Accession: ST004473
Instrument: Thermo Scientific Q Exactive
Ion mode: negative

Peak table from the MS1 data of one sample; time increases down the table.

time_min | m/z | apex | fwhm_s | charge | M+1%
7.17 | 123.020 | 4.4e4 | 14 | - | -
7.17 | 147.031 | 4.0e4 | 11 | - | -
7.17 | 155.046 | 3.8e4 | 20 | - | -
7.19 | 157.908 | 3.9e5 | 6 | - | -
7.19 | 173.004 | 3.3e5 | 13 | - | -
7.19 | 236.045 | 2.9e5 | 11 | - | -
7.19 | 135.895 | 2.8e5 | 19 | - | -
7.19 | 130.957 | 2.8e5 | 14 | - | -
7.19 | 98.967 | 2.6e5 | 26 | - | -
7.19 | 287.034 | 2.4e5 | 7 | - | -
7.19 | 146.025 | 2.2e5 | 35 | - | -
7.19 | 148.040 | 2.1e5 | 68 | - | -
7.19 | 150.887 | 2.0e5 | 14 | - | -
7.19 | 152.884 | 1.9e5 | 17 | - | -
7.19 | 220.031 | 1.7e5 | 14 | - | -
7.19 | 312.909 | 1.7e5 | 13 | 1 | 22
7.19 | 132.900 | 1.2e5 | 19 | - | -
7.19 | 223.029 | 1.2e5 | 10 | - | -
7.19 | 187.039 | 1.2e5 | 14 | - | -
7.19 | 132.954 | 1.2e5 | 11 | - | -
7.19 | 175.001 | 1.2e5 | 13 | - | -
7.19 | 130.996 | 1.1e5 | 13 | - | -
7.19 | 137.892 | 1.1e5 | 19 | - | -
7.19 | 166.835 | 1.0e5 | 10 | - | -
7.19 | 94.030 | 1.0e5 | 26 | - | -
7.19 | 134.036 | 1.0e5 | 59 | - | -
7.19 | 136.040 | 8.5e4 | 32 | - | -
7.19 | 86.025 | 8.0e4 | 38 | - | -
7.19 | 185.155 | 7.5e4 | 149 | - | -
7.19 | 159.905 | 7.5e4 | 6 | - | -
7.19 | 120.045 | 7.5e4 | 14 | - | -
7.19 | 233.045 | 7.3e4 | 13 | - | -
7.19 | 207.047 | 6.9e4 | 19 | - | -
7.19 | 145.041 | 6.8e4 | 17 | - | -
7.19 | 154.881 | 6.7e4 | 11 | - | -
7.19 | 165.837 | 6.2e4 | 13 | - | -
7.19 | 137.987 | 6.1e4 | 10 | - | -
7.19 | 182.057 | 6.0e4 | 32 | - | -
7.19 | 213.052 | 5.7e4 | 25 | - | -
7.19 | 158.127 | 5.6e4 | 95 | - | -
7.19 | 118.030 | 5.4e4 | 78 | - | -
7.19 | 80.965 | 4.9e4 | 10 | - | -
7.19 | 145.087 | 4.9e4 | 40 | - | -
7.19 | 111.009 | 4.5e4 | 30 | - | -
7.19 | 173.045 | 4.3e4 | 10 | - | -
7.19 | 188.035 | 4.0e4 | 10 | - | -
7.19 | 172.088 | 3.7e4 | 36 | - | -
7.19 | 168.041 | 3.5e4 | 13 | - | -
7.22 | 210.932 | 3.7e5 | 16 | - | -
7.22 | 243.082 | 3.3e5 | 35 | - | -
7.22 | 171.139 | 2.7e5 | 365 | - | -
7.22 | 268.801 | 2.1e5 | 14 | - | -
7.22 | 389.291 | 1.9e5 | 167 | - | -
7.22 | 225.026 | 1.4e5 | 9 | - | -
7.22 | 210.842 | 1.3e5 | 13 | - | -
7.22 | 209.934 | 1.0e5 | 16 | - | -
7.22 | 117.075 | 1.0e5 | 148 | - | -
7.22 | 194.046 | 8.2e4 | 10 | - | -
7.22 | 192.030 | 7.8e4 | 10 | - | -
7.22 | 188.023 | 7.0e4 | 13 | - | -
7.22 | 149.024 | 6.4e4 | 42 | - | -
7.22 | 211.036 | 5.9e4 | 25 | - | -
7.22 | 326.760 | 5.8e4 | 10 | - | -
7.22 | 185.118 | 5.7e4 | 120 | - | -
7.22 | 89.035 | 5.5e4 | 30 | - | -
7.22 | 231.062 | 5.2e4 | 7 | - | -
7.22 | 176.983 | 5.2e4 | 9 | - | -
7.22 | 189.036 | 4.5e4 | 12 | - | -
7.22 | 328.757 | 4.5e4 | 10 | - | -
7.22 | 107.050 | 4.2e4 | 43 | - | -
7.22 | 311.912 | 3.9e4 | 11 | - | -
7.22 | 211.931 | 3.8e4 | 12 | - | -
7.22 | 168.030 | 3.7e4 | 52 | - | -
7.22 | 203.046 | 3.6e4 | 35 | - | -
7.22 | 226.014 | 3.5e4 | 6 | - | -
7.24 | 205.050 | 2.0e5 | 22 | - | -
7.24 | 250.982 | 1.9e5 | 16 | - | -
7.24 | 263.063 | 1.5e5 | 13 | - | -
7.24 | 241.217 | 1.4e5 | 173 | - | -
7.24 | 266.804 | 1.2e5 | 14 | - | -
7.24 | 140.963 | 9.8e4 | 17 | - | -
7.24 | 159.103 | 6.8e4 | 45 | - | -
7.24 | 218.934 | 6.6e4 | 11 | - | -
7.24 | 163.840 | 6.4e4 | 13 | - | -
7.24 | 88.997 | 5.7e4 | 19 | - | -
7.24 | 212.839 | 5.4e4 | 13 | - | -
7.24 | 265.061 | 4.5e4 | 10 | - | -
7.24 | 280.236 | 4.5e4 | 80 | - | -
7.24 | 272.795 | 4.2e4 | 13 | - | -
7.24 | 303.233 | 4.2e4 | 55 | - | -
7.24 | 166.062 | 4.0e4 | 115 | - | -
7.24 | 155.108 | 3.9e4 | 120 | - | -
7.24 | 293.029 | 3.8e4 | 14 | - | -
7.24 | 111.045 | 3.8e4 | 52 | - | -
7.24 | 263.115 | 3.6e4 | 7 | - | -
7.27 | 270.798 | 1.5e5 | 14 | - | -
7.27 | 74.962 | 1.0e5 | 61 | - | -
7.27 | 252.979 | 7.7e4 | 14 | - | -
7.27 | 149.047 | 6.0e4 | 38 | - | -
7.27 | 102.056 | 5.0e4 | 110 | - | -
7.27 | 94.951 | 5.0e4 | 13 | - | -
7.27 | 144.111 | 4.6e4 | 117 | - | -
7.27 | 246.913 | 4.5e4 | 10 | - | -
7.27 | 228.026 | 4.0e4 | 38 | - | -
7.29 | 74.024 | 2.4e5 | 39 | - | -
7.29 | 89.043 | 1.3e5 | 35 | - | -
7.29 | 162.020 | 9.4e4 | 124 | - | -
7.31 | 138.020 | 3.8e5 | 349 | - | -
7.31 | 119.947 | 3.7e5 | 65 | - | -
7.31 | 154.062 | 3.0e5 | 36 | - | -
7.31 | 199.170 | 3.0e5 | 352 | 1 | 15
7.31 | 152.035 | 2.1e5 | 127 | - | -
7.31 | 71.014 | 9.4e4 | 128 | - | -
7.31 | 110.025 | 5.3e4 | 49 | - | -
7.31 | 76.959 | 4.1e4 | 51 | - | -
7.34 | 112.986 | 2.8e5 | 104 | - | -
7.34 | 235.072 | 2.0e5 | 10 | - | -
7.34 | 235.954 | 1.1e5 | 65 | - | -
7.34 | 94.005 | 9.9e4 | 117 | - | -
7.34 | 286.912 | 5.1e4 | 25 | - | -
7.34 | 151.063 | 4.6e4 | 29 | - | -
7.34 | 214.884 | 4.2e4 | 19 | - | -
7.34 | 121.974 | 3.8e4 | 10 | - | -
7.36 | 243.062 | 2.6e5 | 9 | - | -
7.36 | 111.020 | 1.9e5 | 213 | - | -
7.36 | 176.984 | 1.2e5 | 16 | - | -
7.36 | 306.058 | 1.2e5 | 9 | - | -
7.36 | 79.939 | 8.5e4 | 10 | - | -
7.36 | 250.835 | 4.9e4 | 17 | - | -
7.36 | 157.077 | 4.1e4 | 16 | - | -
7.36 | 135.048 | 3.6e4 | 33 | - | -
7.39 | 129.092 | 2.1e5 | 151 | - | -
7.39 | 121.944 | 1.2e5 | 62 | - | -
7.39 | 256.851 | 6.8e4 | 23 | - | -
7.39 | 186.104 | 6.7e4 | 117 | - | -
7.39 | 151.061 | 5.5e4 | 62 | - | -
7.39 | 248.838 | 4.7e4 | 12 | - | -
7.39 | 196.073 | 4.1e4 | 91 | - | -
7.41 | 142.051 | 4.0e5 | 16 | 1 | 9
7.41 | 98.061 | 1.6e5 | 13 | - | -
7.41 | 156.005 | 5.2e4 | 112 | - | -
7.41 | 321.103 | 4.4e4 | 9 | - | -
7.43 | 218.093 | 1.8e5 | 67 | 1 | 14
7.43 | 261.067 | 9.3e4 | 27 | - | -
7.43 | 95.010 | 5.7e4 | 20 | - | -
7.43 | 258.848 | 4.9e4 | 25 | - | -
7.43 | 165.050 | 3.8e4 | 74 | - | -
7.43 | 121.072 | 3.7e4 | 136 | - | -
7.46 | 86.000 | 1.5e5 | 118 | - | -
7.46 | 96.977 | 1.3e5 | 67 | - | -
7.46 | 200.889 | 7.0e4 | 38 | - | -
7.46 | 302.066 | 6.0e4 | 9 | - | -
7.46 | 165.019 | 3.9e4 | 91 | - | -
7.48 | 246.056 | 3.3e5 | 44 | - | -
7.48 | 326.111 | 6.0e4 | 13 | - | -
7.48 | 132.921 | 4.0e4 | 32 | - | -
7.51 | 198.892 | 1.0e5 | 39 | - | -
7.51 | 156.998 | 8.3e4 | 114 | - | -
7.51 | 238.885 | 6.8e4 | 44 | - | -
7.53 | 265.075 | 1.4e5 | 166 | - | -
7.53 | 240.882 | 5.1e4 | 44 | - | -
7.56 | 304.857 | 4.8e4 | 44 | - | -
7.58 | 134.973 | 5.3e4 | 67 | - | -
7.63 | 88.998 | 5.7e4 | 17 | - | -
7.65 | 140.963 | 1.4e5 | 45 | - | -
7.65 | 176.984 | 1.3e5 | 15 | - | -
7.65 | 176.002 | 8.7e4 | 13 | - | -
7.65 | 94.951 | 5.4e4 | 44 | - | -
7.65 | 173.957 | 3.6e4 | 81 | - | -
7.70 | 136.991 | 5.6e4 | 115 | - | -
7.70 | 114.936 | 4.0e4 | 43 | - | -
7.70 | 114.031 | 3.6e4 | 9 | - | -
7.73 | 157.037 | 3.9e5 | 9 | - | -
7.73 | 115.070 | 2.6e5 | 121 | - | -
7.73 | 232.979 | 4.7e4 | 81 | - | -
7.73 | 97.004 | 3.5e4 | 9 | - | -
7.75 | 255.089 | 2.1e5 | 9 | 1 | 14
7.75 | 435.152 | 1.2e5 | 9 | 1 | 24
7.75 | 375.131 | 1.1e5 | 9 | 1 | 25
7.75 | 156.965 | 7.5e4 | 52 | - | -
7.75 | 89.051 | 5.1e4 | 13 | - | -
7.77 | 172.958 | 3.6e5 | 83 | - | -
7.77 | 176.984 | 1.4e5 | 12 | - | -
7.77 | 149.047 | 4.0e4 | 9 | - | -
7.80 | 180.926 | 1.5e5 | 51 | - | -
7.80 | 156.001 | 1.1e5 | 117 | - | -
7.80 | 103.073 | 7.9e4 | 9 | - | -
7.80 | 185.043 | 5.3e4 | 10 | - | -
7.80 | 328.901 | 3.7e4 | 51 | - | -
7.82 | 313.098 | 6.5e4 | 10 | - | -
7.87 | 141.071 | 1.3e5 | 15 | - | -
7.90 | 359.152 | 1.1e5 | 12 | 1 | 23
7.90 | 246.898 | 9.5e4 | 67 | - | -
7.92 | 205.098 | 2.6e5 | 10 | 1 | 12
7.94 | 235.073 | 9.0e4 | 12 | - | -
7.94 | 222.937 | 7.7e4 | 71 | - | -
7.94 | 281.108 | 6.0e4 | 18 | - | -
7.94 | 182.923 | 4.7e4 | 52 | - | -
7.94 | 307.112 | 3.5e4 | 12 | - | -
7.99 | 118.952 | 4.1e4 | 52 | - | -
8.02 | 163.082 | 6.0e4 | 19 | - | -
8.02 | 210.041 | 4.8e4 | 15 | - | -
8.02 | 136.863 | 3.8e4 | 12 | - | -
8.04 | 100.986 | 4.3e4 | 70 | - | -
8.09 | 196.994 | 9.6e4 | 115 | - | -
8.09 | 145.971 | 4.7e4 | 54 | - | -
8.12 | 141.070 | 1.5e5 | 28 | - | -
8.12 | 114.936 | 3.7e4 | 14 | - | -
8.14 | 286.891 | 6.7e4 | 47 | - | -
8.14 | 262.929 | 4.9e4 | 50 | - | -
8.14 | 136.863 | 4.2e4 | 12 | - | -
8.14 | 310.935 | 4.0e4 | 51 | - | -
8.14 | 352.863 | 3.6e4 | 44 | - | -
8.16 | 270.943 | 9.3e4 | 52 | - | -
8.16 | 218.006 | 7.6e4 | 37 | - | -
8.19 | 162.960 | 1.8e5 | 55 | - | -
8.19 | 101.981 | 6.9e4 | 60 | - | -
8.19 | 94.951 | 4.2e4 | 12 | - | -
8.19 | 88.998 | 3.6e4 | 12 | - | -
8.21 | 259.113 | 9.6e4 | 16 | - | -
8.24 | 132.046 | 4.1e4 | 22 | - | -
8.26 | 218.205 | 2.0e5 | 13 | - | -
8.26 | 140.964 | 1.8e5 | 13 | - | -
8.28 | 240.085 | 2.6e5 | 11 | - | -
8.28 | 276.062 | 2.5e5 | 11 | 1 | 12
8.28 | 219.101 | 1.4e5 | 11 | - | -
8.28 | 194.046 | 1.3e5 | 13 | - | -
8.28 | 298.044 | 1.2e5 | 10 | - | -
8.28 | 321.081 | 7.0e4 | 11 | - | -
8.28 | 153.103 | 5.5e4 | 10 | - | -
8.31 | 171.114 | 4.1e5 | 10 | 1 | 8
8.31 | 322.077 | 2.9e5 | 10 | - | -
8.31 | 303.081 | 2.6e5 | 10 | 1 | 11
8.31 | 322.089 | 1.8e5 | 11 | 1 | 16
8.31 | 459.196 | 1.2e5 | 7 | - | -
8.31 | 244.100 | 1.1e5 | 11 | - | -
8.31 | 364.124 | 7.6e4 | 10 | - | -
8.31 | 445.200 | 7.3e4 | 7 | - | -
8.31 | 318.029 | 6.8e4 | 9 | - | -
8.31 | 382.110 | 6.4e4 | 13 | - | -
8.31 | 346.050 | 5.2e4 | 13 | - | -
8.31 | 302.060 | 4.8e4 | 13 | - | -
8.31 | 262.067 | 4.6e4 | 11 | - | -
8.31 | 136.863 | 4.6e4 | 19 | - | -
8.31 | 481.178 | 4.3e4 | 6 | - | -
8.31 | 344.071 | 4.3e4 | 12 | - | -
8.33 | 320.026 | 5.1e4 | 14 | - | -
8.33 | 236.992 | 5.0e4 | 39 | - | -
8.38 | 127.001 | 1.8e5 | 110 | - | -
8.38 | 181.073 | 1.4e5 | 9 | - | -
8.38 | 218.007 | 1.2e5 | 13 | - | -
8.38 | 336.136 | 7.7e4 | 14 | - | -
8.43 | 256.996 | 5.0e4 | 30 | - | -
8.45 | 141.070 | 1.6e5 | 10 | - | -
8.45 | 143.021 | 1.1e5 | 114 | - | -
8.45 | 143.991 | 1.0e5 | 51 | - | -
8.45 | 123.989 | 7.9e4 | 74 | - | -
8.45 | 159.066 | 6.7e4 | 27 | - | -
8.48 | 246.981 | 1.1e5 | 48 | - | -
8.48 | 90.971 | 6.4e4 | 49 | - | -
8.48 | 334.897 | 4.2e4 | 14 | - | -
8.48 | 240.964 | 3.8e4 | 45 | - | -
8.48 | 95.010 | 3.5e4 | 32 | - | -
8.50 | 204.971 | 2.1e5 | 52 | - | -
8.50 | 223.020 | 1.6e5 | 83 | - | -
8.50 | 228.932 | 1.5e5 | 52 | - | -
8.50 | 139.015 | 7.1e4 | 20 | - | -
8.50 | 294.904 | 5.8e4 | 19 | - | -
8.50 | 204.913 | 3.7e4 | 55 | - | -
8.50 | 220.945 | 3.5e4 | 32 | - | -
8.52 | 152.996 | 1.1e5 | 14 | - | -
8.52 | 188.939 | 1.0e5 | 20 | - | -
8.52 | 142.996 | 5.7e4 | 80 | - | -
8.55 | 286.974 | 4.8e4 | 49 | - | -
8.60 | 307.068 | 1.1e5 | 18 | - | -
8.60 | 331.029 | 5.6e4 | 6 | - | -
8.60 | 367.089 | 3.6e4 | 7 | - | -
8.62 | 122.033 | 1.8e5 | 274 | - | -
8.62 | 283.023 | 9.0e4 | 10 | - | -
8.62 | 72.008 | 6.9e4 | 11 | - | -
8.62 | 213.015 | 4.7e4 | 31 | - | -
8.62 | 379.045 | 3.5e4 | 10 | - | -
8.64 | 225.065 | 4.0e5 | 14 | 1 | 11
8.64 | 118.066 | 2.6e5 | 6 | - | -
8.64 | 160.062 | 1.0e5 | 16 | - | -
8.64 | 299.071 | 7.9e4 | 11 | - | -
8.64 | 484.102 | 5.9e4 | 10 | - | -
8.64 | 278.001 | 5.7e4 | 17 | - | -
8.64 | 163.063 | 5.0e4 | 11 | - | -
8.64 | 124.040 | 4.5e4 | 117 | - | -
8.64 | 236.953 | 4.0e4 | 37 | - | -
8.64 | 123.056 | 3.5e4 | 40 | - | -
8.67 | 390.144 | 3.8e5 | 10 | 1 | 20
8.67 | 142.066 | 3.8e5 | 13 | - | -
8.67 | 249.049 | 3.2e5 | 23 | - | -
8.67 | 368.162 | 2.7e5 | 10 | 1 | 23
8.67 | 261.041 | 2.6e5 | 13 | 1 | 9
8.67 | 204.080 | 1.8e5 | 11 | - | -
8.67 | 253.033 | 1.5e5 | 20 | - | -
8.67 | 429.154 | 1.3e5 | 10 | 1 | 34
8.67 | 262.049 | 1.1e5 | 18 | - | -
8.67 | 412.126 | 1.0e5 | 13 | - | -
8.67 | 130.066 | 9.5e4 | 13 | - | -
8.67 | 159.093 | 8.7e4 | 15 | - | -
8.67 | 238.040 | 8.5e4 | 23 | - | -
8.67 | 407.173 | 7.1e4 | 11 | - | -
8.67 | 239.059 | 6.4e4 | 10 | - | -
8.67 | 616.215 | 6.0e4 | 4 | - | -
8.67 | 448.102 | 5.3e4 | 10 | - | -
8.67 | 228.205 | 5.0e4 | 52 | - | -
8.67 | 186.056 | 4.7e4 | 13 | - | -
8.67 | 343.033 | 3.8e4 | 18 | - | -
8.67 | 167.107 | 3.7e4 | 20 | - | -
8.69 | 119.050 | 4.1e5 | 13 | - | -
8.69 | 329.151 | 4.0e5 | 11 | 1 | 23
8.69 | 116.035 | 3.6e5 | 18 | - | -
8.69 | 222.030 | 3.3e5 | 18 | 1 | 12
8.69 | 322.061 | 2.5e5 | 17 | 1 | 17
8.69 | 286.067 | 2.1e5 | 21 | 1 | 17
8.69 | 141.071 | 1.8e5 | 15 | - | -
8.69 | 146.061 | 1.3e5 | 15 | - | -
8.69 | 302.107 | 1.0e5 | 13 | - | -
8.69 | 169.087 | 9.7e4 | 155 | - | -
8.69 | 288.060 | 9.5e4 | 11 | - | -
8.69 | 95.025 | 8.7e4 | 118 | - | -
8.69 | 183.103 | 7.9e4 | 122 | - | -
8.69 | 213.186 | 7.6e4 | 122 | - | -
8.69 | 550.149 | 7.0e4 | 10 | - | -
8.69 | 158.939 | 6.7e4 | 23 | - | -
8.69 | 101.040 | 6.0e4 | 13 | - | -
8.69 | 341.032 | 5.4e4 | 15 | - | -
8.69 | 219.077 | 5.3e4 | 24 | - | -
8.69 | 262.023 | 5.2e4 | 17 | - | -
8.69 | 128.018 | 4.4e4 | 11 | - | -
8.69 | 449.084 | 4.2e4 | 8 | - | -
8.69 | 250.982 | 3.8e4 | 21 | - | -
8.69 | 334.152 | 3.7e4 | 7 | - | -
8.69 | 282.008 | 3.7e4 | 13 | - | -
8.69 | 141.056 | 3.7e4 | 114 | - | -
8.71 | 134.865 | 3.3e5 | 23 | - | -
8.71 | 125.899 | 3.1e5 | 23 | - | -
8.71 | 165.142 | 2.6e5 | 8 | - | -
8.71 | 306.084 | 1.4e5 | 20 | - | -
8.71 | 130.051 | 1.4e5 | 27 | - | -
8.71 | 280.050 | 1.1e5 | 21 | - | -
8.71 | 147.947 | 8.4e4 | 15 | - | -
8.71 | 577.205 | 7.1e4 | 10 | - | -
8.71 | 232.069 | 6.7e4 | 33 | - | -
8.71 | 200.048 | 6.6e4 | 13 | - | -
8.71 | 115.921 | 6.5e4 | 13 | - | -
8.71 | 385.070 | 6.4e4 | 11 | - | -
8.71 | 98.949 | 5.2e4 | 30 | - | -
8.71 | 136.862 | 5.2e4 | 21 | - | -
8.71 | 385.109 | 5.1e4 | 13 | - | -
8.71 | 232.059 | 4.6e4 | 8 | - | -
8.71 | 472.147 | 4.2e4 | 13 | - | -
8.71 | 84.009 | 4.0e4 | 28 | - | -
8.71 | 149.061 | 3.6e4 | 16 | - | -
8.71 | 137.028 | 3.6e4 | 95 | - | -
8.74 | 125.900 | 4.1e5 | 20 | - | -
8.74 | 445.092 | 4.0e5 | 13 | 1 | 22
8.74 | 99.007 | 3.4e5 | 4 | - | -
8.74 | 248.054 | 2.2e5 | 18 | 1 | 15
8.74 | 293.176 | 1.4e5 | 21 | - | -
8.74 | 130.060 | 1.3e5 | 117 | - | -
8.74 | 328.078 | 1.3e5 | 20 | - | -
8.74 | 145.051 | 1.0e5 | 40 | - | -
8.74 | 280.013 | 1.0e5 | 15 | - | -
8.74 | 157.077 | 8.1e4 | 11 | - | -
8.74 | 205.050 | 7.6e4 | 14 | - | -
8.74 | 457.097 | 7.6e4 | 17 | - | -
8.74 | 352.039 | 7.6e4 | 20 | - | -
8.74 | 338.037 | 6.8e4 | 17 | - | -
8.74 | 538.194 | 6.1e4 | 10 | - | -
8.74 | 117.929 | 5.3e4 | 25 | - | -
8.74 | 427.118 | 5.1e4 | 11 | - | -
8.74 | 599.186 | 4.1e4 | 10 | - | -
8.74 | 169.050 | 3.9e4 | 30 | - | -
8.76 | 134.866 | 2.2e5 | 27 | - | -
8.76 | 146.046 | 2.0e5 | 14 | - | -
8.76 | 127.897 | 1.4e5 | 21 | - | -
8.76 | 131.071 | 1.1e5 | 51 | - | -
8.76 | 146.988 | 1.1e5 | 14 | - | -
8.76 | 391.125 | 1.0e5 | 15 | - | -
8.76 | 433.136 | 7.3e4 | 11 | - | -
8.76 | 163.064 | 6.7e4 | 11 | - | -
8.76 | 160.936 | 5.4e4 | 18 | - | -
8.76 | 115.004 | 4.6e4 | 17 | - | -
8.76 | 162.056 | 4.1e4 | 49 | - | -
8.76 | 344.027 | 3.9e4 | 15 | - | -
8.76 | 138.860 | 3.6e4 | 13 | - | -
8.78 | 136.863 | 1.7e5 | 23 | - | -
8.78 | 143.071 | 1.4e5 | 14 | - | -
8.78 | 135.971 | 1.4e5 | 35 | - | -
8.78 | 114.936 | 8.8e4 | 13 | - | -
8.78 | 164.043 | 6.6e4 | 13 | - | -
8.78 | 149.047 | 4.5e4 | 70 | - | -
8.78 | 172.142 | 4.0e4 | 27 | - | -
8.81 | 127.040 | 6.8e4 | 151 | - | -
8.81 | 105.979 | 5.1e4 | 30 | - | -
